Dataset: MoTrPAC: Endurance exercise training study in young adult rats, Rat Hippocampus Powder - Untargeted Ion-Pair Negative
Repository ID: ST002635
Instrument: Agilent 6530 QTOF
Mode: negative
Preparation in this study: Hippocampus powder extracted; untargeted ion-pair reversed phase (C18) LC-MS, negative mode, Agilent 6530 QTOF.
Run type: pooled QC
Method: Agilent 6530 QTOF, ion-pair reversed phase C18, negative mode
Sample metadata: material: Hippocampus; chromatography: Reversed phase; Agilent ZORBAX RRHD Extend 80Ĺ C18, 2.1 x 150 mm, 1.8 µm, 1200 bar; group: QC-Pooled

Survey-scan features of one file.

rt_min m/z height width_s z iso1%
9.64 757.009 1.1e3 4 - -
9.64 984.995 1.1e3 17 - -
9.64 832.036 1.1e3 5 - -
9.64 576.064 1.1e3 7 - -
9.64 889.114 9.2e2 6 - -
9.64 505.020 9.1e2 4 - -
9.66 810.052 3.3e3 5 1 39
9.66 682.128 3.1e3 12 1 36
9.66 437.018 2.8e3 6 - -
9.66 459.002 2.7e3 5 - -
9.66 483.038 2.1e3 5 - -
9.66 689.005 2.0e3 6 - -
9.66 228.997 1.6e3 7 - -
9.66 804.037 1.5e3 5 - -
9.66 825.126 1.2e3 4 - -
9.66 555.077 1.1e3 8 - -
9.66 157.012 1.0e3 7 - -
9.66 554.076 9.5e2 6 - -
9.66 796.128 9.2e2 6 - -
9.66 1031.113 8.9e2 13 - -
9.67 382.101 3.4e3 8 1 19
9.67 694.003 2.9e3 7 - -
9.67 924.008 2.6e3 4 - -
9.67 968.044 2.3e3 5 - -
9.67 902.025 2.0e3 5 1 30
9.67 718.088 1.7e3 7 - -
9.67 1045.055 1.3e3 5 - -
9.67 740.025 1.2e3 5 - -
9.67 1159.010 1.0e3 5 - -
9.67 1009.147 1.0e3 6 - -
9.67 940.130 9.4e2 6 - -
9.67 1041.050 9.3e2 10 1 83
9.67 1018.074 9.3e2 4 - -
9.69 1108.094 3.9e3 6 1 53
9.69 687.051 3.4e3 8 1 26
9.69 1130.072 2.9e3 6 1 47
9.69 275.018 2.6e3 6 - -
9.69 590.092 2.2e3 5 - -
9.69 1137.023 2.1e3 4 - -
9.69 463.999 1.6e3 6 - -
9.69 604.101 1.4e3 8 - -
9.69 1183.050 1.1e3 5 - -
9.69 605.108 1.1e3 7 - -
9.69 679.020 9.5e2 6 - -
9.69 945.992 9.5e2 7 - -
9.69 715.985 9.5e2 6 - -
9.71 868.002 3.3e3 6 - -
9.71 678.098 2.1e3 6 - -
9.71 632.999 1.9e3 5 - -
9.71 504.076 1.7e3 5 - -
9.71 929.006 1.6e3 5 1 52
9.71 768.094 1.3e3 5 - -
9.72 694.129 2.5e3 11 1 39
9.72 660.999 1.7e3 4 - -
9.72 807.001 1.3e3 7 - -
9.72 1107.137 1.3e3 8 - -
9.72 1054.168 1.1e3 10 - -
9.74 152.002 2.2e3 6 - -
9.74 404.013 1.8e3 6 - -
9.74 1083.054 9.3e2 4 - -
9.76 1185.092 2.5e3 6 - -
9.76 758.968 1.7e3 3 - -
9.76 1146.068 1.1e3 9 - -
9.77 959.987 3.0e3 5 - -
9.77 939.065 2.3e3 7 1 40
9.77 88.989 1.9e3 9 - -
9.77 1037.037 1.5e3 5 1 58
9.77 763.036 1.4e3 5 - -
9.77 561.968 1.2e3 6 - -
9.77 779.884 1.1e3 4 - -
9.77 961.985 1.0e3 5 - -
9.79 620.020 3.9e3 8 - -
9.79 659.932 2.0e3 5 - -
9.79 1017.964 1.8e3 11 - -
9.79 119.036 1.2e3 5 - -
9.79 1177.900 1.1e3 5 - -
9.79 660.003 1.0e3 6 - -
9.79 369.277 8.8e2 7 - -
9.81 1057.954 2.6e3 5 - -
9.81 862.019 2.3e3 7 1 30
9.81 638.021 1.7e3 5 - -
9.81 670.045 1.0e3 6 - -
9.82 1180.031 3.4e3 5 1 53
9.82 762.088 3.2e3 6 1 35
9.82 784.062 1.7e3 4 - -
9.82 882.031 1.7e3 4 - -
9.82 709.111 1.3e3 9 - -
9.84 696.143 3.7e3 16 1 34
9.84 918.883 2.1e3 5 - -
9.84 686.100 1.2e3 7 - -
9.86 96.961 3.9e3 11 - -
9.86 782.013 3.3e3 4 1 18
9.86 1160.914 2.6e3 4 - -
9.86 1169.095 2.0e3 6 1 51
9.86 820.918 1.5e3 5 - -
9.86 880.050 1.5e3 8 - -
9.86 1026.094 1.4e3 4 - -
9.86 458.938 1.3e3 5 - -
9.86 804.956 1.3e3 4 - -
9.86 807.149 1.1e3 10 - -
9.87 885.969 4.0e3 5 1 27
9.87 1046.986 4.0e3 6 - -
9.87 720.011 3.8e3 7 - -
9.87 1091.147 3.2e3 7 1 38
9.87 863.988 2.9e3 5 - -
9.87 706.987 2.2e3 6 - -
9.87 1062.948 2.2e3 7 - -
9.87 722.950 1.3e3 9 - -
9.87 1122.014 1.3e3 6 - -
9.87 545.974 1.1e3 10 - -
9.87 641.205 8.8e2 6 1 63
9.89 538.000 3.2e3 8 1 38
9.89 436.957 2.5e3 8 - -
9.89 1158.928 1.7e3 6 - -
9.89 1147.040 1.5e3 7 - -
9.89 951.021 1.5e3 5 - -
9.89 1024.999 1.4e3 9 - -
9.89 639.029 1.1e3 9 - -
9.89 648.976 1.1e3 7 - -
9.89 907.952 9.8e2 7 - -
9.91 441.042 4.3e3 8 - -
9.91 869.055 2.4e3 9 - -
9.91 771.034 1.9e3 6 - -
9.91 826.039 1.7e3 6 1 40
9.91 736.008 1.3e3 7 - -
9.91 1143.973 1.3e3 7 - -
9.91 1108.097 1.3e3 8 1 43
9.91 1048.990 1.3e3 9 - -
9.91 973.002 1.2e3 8 - -
9.91 1155.998 1.1e3 4 - -
9.91 803.973 1.0e3 7 - -
9.91 783.037 1.0e3 5 - -
9.92 1149.982 4.3e3 10 1 38
9.92 681.073 3.1e3 9 1 39
9.92 905.963 2.9e3 5 - -
9.92 807.046 2.4e3 7 1 31
9.92 912.076 2.2e3 8 1 28
9.92 1021.085 1.4e3 11 1 47
9.92 787.060 1.4e3 6 - -
9.94 448.005 3.7e3 10 - -
9.94 1136.025 2.9e3 7 - -
9.94 369.000 2.3e3 7 - -
9.94 730.977 1.8e3 6 - -
9.94 867.067 1.8e3 5 - -
9.94 794.021 1.8e3 9 - -
9.94 1070.974 1.6e3 6 - -
9.94 739.006 1.2e3 8 - -
9.94 1032.997 1.1e3 4 - -
9.94 1171.985 1.0e3 8 - -
9.94 811.047 8.9e2 6 - -
9.96 1088.004 4.1e3 7 - -
9.96 511.000 3.9e3 11 - -
9.96 1158.010 2.6e3 6 1 47
9.96 818.010 2.2e3 7 - -
9.96 890.055 1.5e3 5 - -
9.96 1054.978 1.5e3 6 - -
9.96 795.050 1.2e3 5 - -
9.96 1097.983 9.7e2 11 - -
9.96 891.011 8.9e2 14 - -
9.97 1175.035 4.0e3 6 - -
9.97 809.982 3.2e3 9 1 29
9.97 1109.985 3.1e3 5 - -
9.97 1142.013 3.1e3 7 1 61
9.97 769.991 2.4e3 6 - -
9.97 665.068 1.6e3 7 - -
9.97 714.985 1.5e3 5 - -
9.97 723.009 1.5e3 5 - -
9.97 690.983 1.4e3 3 - -
9.97 699.024 1.3e3 6 - -
9.97 1177.044 9.4e2 5 - -
9.97 1179.991 9.0e2 6 - -
9.99 802.016 3.6e3 7 1 54
9.99 674.988 2.0e3 6 - -
9.99 670.961 1.6e3 7 - -
9.99 1164.011 1.4e3 5 - -
9.99 530.007 1.3e3 13 - -
9.99 1102.018 1.1e3 6 - -
9.99 918.997 9.7e2 9 - -
10.01 897.015 3.5e3 10 1 49
10.01 1197.020 2.7e3 6 1 35
10.01 353.005 1.9e3 6 - -
10.01 545.030 1.3e3 4 - -
10.01 513.006 1.1e3 5 - -
10.01 1123.999 1.1e3 7 - -
10.01 673.969 9.5e2 5 - -
10.01 552.998 9.5e2 5 - -
10.01 894.065 9.0e2 8 - -
10.02 405.029 2.5e3 5 - -
10.02 662.013 2.4e3 9 1 36
10.02 967.083 1.9e3 14 1 52
10.02 985.089 1.1e3 9 1 40
10.02 111.009 9.4e2 8 - -
10.02 977.932 9.0e2 5 1 74
10.02 619.036 8.8e2 6 - -
10.04 646.051 9.2e2 6 - -
10.06 989.065 2.3e3 9 1 40
10.06 1054.122 1.2e3 7 - -
10.06 532.980 1.2e3 15 - -
10.06 1031.131 9.0e2 8 1 72
10.06 612.012 9.0e2 11 - -
10.07 684.138 1.2e3 9 - -
10.07 657.059 1.1e3 11 - -
10.09 611.145 3.3e3 26 - -
10.09 626.087 2.2e3 6 1 55
10.09 938.196 2.1e3 8 1 53
10.11 562.036 1.9e3 8 - -
10.11 635.121 1.1e3 4 - -
10.11 674.083 9.3e2 9 - -
10.11 681.122 9.1e2 7 - -
10.11 621.115 9.1e2 4 - -
10.12 1190.532 1.3e3 6 1 39
10.12 960.175 1.2e3 6 - -
10.12 493.107 8.8e2 5 - -
10.14 680.122 1.0e3 9 - -
10.16 458.087 1.4e3 7 - -
10.16 902.032 1.4e3 7 - -
10.16 798.081 1.2e3 6 - -
10.17 776.101 1.5e3 7 - -
10.19 1062.947 3.8e3 5 1 30
10.19 722.949 3.5e3 7 - -
10.19 1127.998 2.2e3 5 1 22
10.19 744.130 1.9e3 8 - -
10.19 746.180 1.5e3 8 - -
10.19 360.970 1.3e3 8 - -
10.19 1041.041 1.2e3 10 - -
10.19 912.199 1.2e3 7 1 42
10.19 586.098 1.2e3 7 - -
10.19 667.205 1.1e3 8 - -
10.19 1149.981 9.3e2 10 - -
10.21 1018.981 3.9e3 5 1 26
10.21 338.990 3.0e3 7 - -
10.21 1084.928 1.9e3 6 - -
10.21 744.932 1.6e3 8 - -
10.21 766.106 1.6e3 8 - -
10.21 572.200 1.3e3 6 - -
10.21 1106.012 1.2e3 9 - -
10.21 934.185 9.2e2 6 - -
10.21 1106.106 9.0e2 8 - -
10.21 426.112 8.9e2 9 - -
10.22 404.132 2.2e3 8 - -
10.22 845.984 1.3e3 6 - -
10.22 867.969 1.3e3 6 - -
10.22 831.965 1.1e3 12 - -
10.22 624.131 8.9e2 7 - -
10.24 762.171 3.6e3 9 1 42
10.24 1080.184 1.8e3 5 1 40
10.24 1102.166 1.8e3 6 - -
10.24 719.168 1.2e3 5 - -
10.26 762.084 4.0e3 6 1 34
10.26 690.162 3.7e3 8 1 52
10.26 726.172 3.4e3 8 1 42
10.26 711.140 1.5e3 5 - -
10.26 798.175 1.4e3 4 - -
10.26 784.152 1.4e3 9 - -
10.26 635.151 1.3e3 8 - -
10.27 784.066 2.9e3 6 - -
10.27 806.045 1.6e3 6 - -
10.27 790.196 1.4e3 4 - -
10.27 801.155 1.1e3 10 - -
10.27 565.142 1.0e3 6 - -
10.27 856.404 9.3e2 8 - -
10.29 582.118 3.2e3 5 - -
10.29 849.116 2.0e3 6 - -
10.29 661.076 2.0e3 8 - -
10.29 768.214 1.9e3 6 1 43
10.29 871.100 1.7e3 5 - -
10.29 867.163 1.7e3 5 - -
10.29 701.161 1.5e3 10 - -
10.29 702.161 1.3e3 13 - -
10.29 759.180 1.2e3 9 - -
10.29 527.970 1.2e3 11 - -
10.29 789.188 1.2e3 8 - -
10.29 893.081 1.1e3 4 - -
10.29 130.944 1.1e3 7 - -
10.29 466.051 1.0e3 5 - -
10.29 984.994 9.7e2 12 - -
10.29 802.161 9.1e2 5 - -
10.31 909.377 2.5e3 6 1 40
10.31 661.071 2.3e3 11 1 67
10.31 729.169 2.2e3 6 1 57
10.31 803.167 1.7e3 6 - -
10.31 807.143 1.3e3 8 - -
10.31 889.150 1.3e3 4 - -
10.31 817.178 1.0e3 4 - -
10.31 880.206 9.8e2 6 - -
10.31 824.144 9.8e2 5 - -
10.32 61.989 3.3e3 19 - -
10.32 669.153 2.9e3 8 - -
10.32 768.131 2.9e3 8 - -
10.32 785.160 2.8e3 6 1 45
10.32 790.112 1.3e3 6 - -
10.32 718.151 1.2e3 6 - -
10.32 719.155 1.1e3 5 - -
10.34 507.124 2.5e3 7 - -
10.34 741.121 1.7e3 7 1 56
10.34 811.223 1.5e3 8 1 63
10.34 525.097 1.3e3 5 - -
10.34 890.289 1.1e3 5 - -
10.36 732.164 3.4e3 6 1 71
10.36 705.152 2.6e3 5 - -
10.36 875.146 2.6e3 10 - -
10.36 733.092 1.9e3 6 1 52
10.36 770.140 1.7e3 6 - -
10.36 698.099 1.2e3 6 - -
10.36 888.268 1.1e3 6 - -
10.36 717.151 1.0e3 5 - -
10.36 572.217 1.0e3 5 - -
10.36 760.161 8.8e2 12 - -
10.37 723.111 3.0e3 6 1 62
10.37 748.161 2.4e3 7 - -
10.37 760.106 2.4e3 9 - -
10.37 410.044 1.9e3 6 - -
10.37 691.141 1.6e3 8 - -
10.37 1060.165 1.6e3 7 - -
10.37 774.079 1.2e3 7 - -
10.37 833.198 1.1e3 7 - -
10.39 593.159 4.3e3 5 - -
10.39 1021.175 4.2e3 6 1 42
10.39 695.103 3.8e3 5 1 38
10.39 289.068 3.6e3 5 - -
10.39 650.146 3.3e3 6 - -
10.39 752.095 3.2e3 6 1 23
10.39 388.061 2.8e3 5 - -
10.39 637.123 2.1e3 6 - -
10.39 1037.175 1.9e3 5 1 66
10.39 401.058 1.8e3 4 - -
10.39 813.155 1.6e3 11 1 61
10.39 1100.151 1.6e3 5 1 42
10.39 548.153 1.5e3 5 - -
10.39 1043.160 1.3e3 6 1 51
10.39 707.165 1.1e3 6 - -
10.39 1031.224 1.1e3 5 - -
10.39 404.015 1.1e3 7 - -
10.39 969.153 1.0e3 6 - -
10.41 993.180 3.9e3 8 1 42
10.41 1056.186 3.6e3 6 1 39
10.41 832.061 3.1e3 6 1 51
10.41 1078.169 3.0e3 6 1 44
10.41 941.213 3.0e3 5 - -
10.41 96.010 2.9e3 6 - -
10.41 667.107 2.8e3 5 - -
10.41 949.213 2.7e3 5 1 32
10.41 730.116 2.6e3 6 - -
10.41 933.244 2.6e3 5 1 41
10.41 749.115 2.6e3 6 1 32
10.41 347.048 2.5e3 6 - -
10.41 727.129 2.3e3 7 - -
10.41 95.444 2.2e3 6 - -
10.41 991.135 2.2e3 6 1 41
10.41 643.082 2.0e3 7 1 33
10.41 665.065 1.9e3 7 - -
10.41 1075.187 1.8e3 5 1 51
10.41 1158.139 1.7e3 5 - -
10.41 963.194 1.6e3 5 - -
10.41 182.046 1.5e3 5 - -
10.41 976.218 1.5e3 5 - -
10.41 1015.163 1.5e3 7 1 56
10.41 125.906 1.3e3 4 - -
10.41 1097.167 1.2e3 7 - -
10.41 1071.187 1.2e3 11 - -
10.41 68.288 1.1e3 7 - -
10.41 859.184 1.0e3 10 - -
10.41 70.246 9.8e2 4 - -
10.41 1072.170 9.7e2 7 - -
10.41 1174.137 9.6e2 5 - -
10.41 1188.440 9.6e2 5 - -
10.41 998.199 9.3e2 5 - -
10.41 665.155 9.2e2 6 - -
10.42 95.349 3.2e3 6 - -
10.42 128.036 3.2e3 6 - -
10.42 146.046 2.8e3 7 - -
10.42 673.177 2.8e3 6 - -
10.42 95.254 2.3e3 6 - -
10.42 848.061 2.0e3 6 - -
10.42 70.078 1.9e3 7 - -
10.42 68.205 1.7e3 6 - -
10.42 69.909 1.5e3 8 - -
10.42 95.158 1.5e3 6 - -
10.42 95.539 1.4e3 6 - -
10.42 647.129 1.3e3 4 1 48
10.42 68.576 1.2e3 6 - -
10.42 226.035 1.2e3 8 - -
10.42 97.546 1.2e3 6 - -
10.42 1053.199 1.1e3 6 - -
10.42 628.147 1.1e3 10 - -
10.42 723.154 1.1e3 6 - -
10.42 97.257 1.1e3 5 - -
10.42 739.109 1.0e3 7 - -
10.42 97.354 1.0e3 4 - -
10.42 128.359 1.0e3 4 - -
10.42 573.187 9.9e2 6 - -
10.42 806.172 9.7e2 11 - -
10.42 68.372 9.4e2 5 - -
10.44 68.412 3.9e3 6 - -
10.44 67.995 2.8e3 5 - -
10.44 812.152 2.5e3 11 - -
10.44 661.126 2.2e3 11 1 68
10.44 69.994 2.0e3 8 - -
10.44 68.495 2.0e3 7 - -
10.44 1138.223 1.4e3 6 1 55
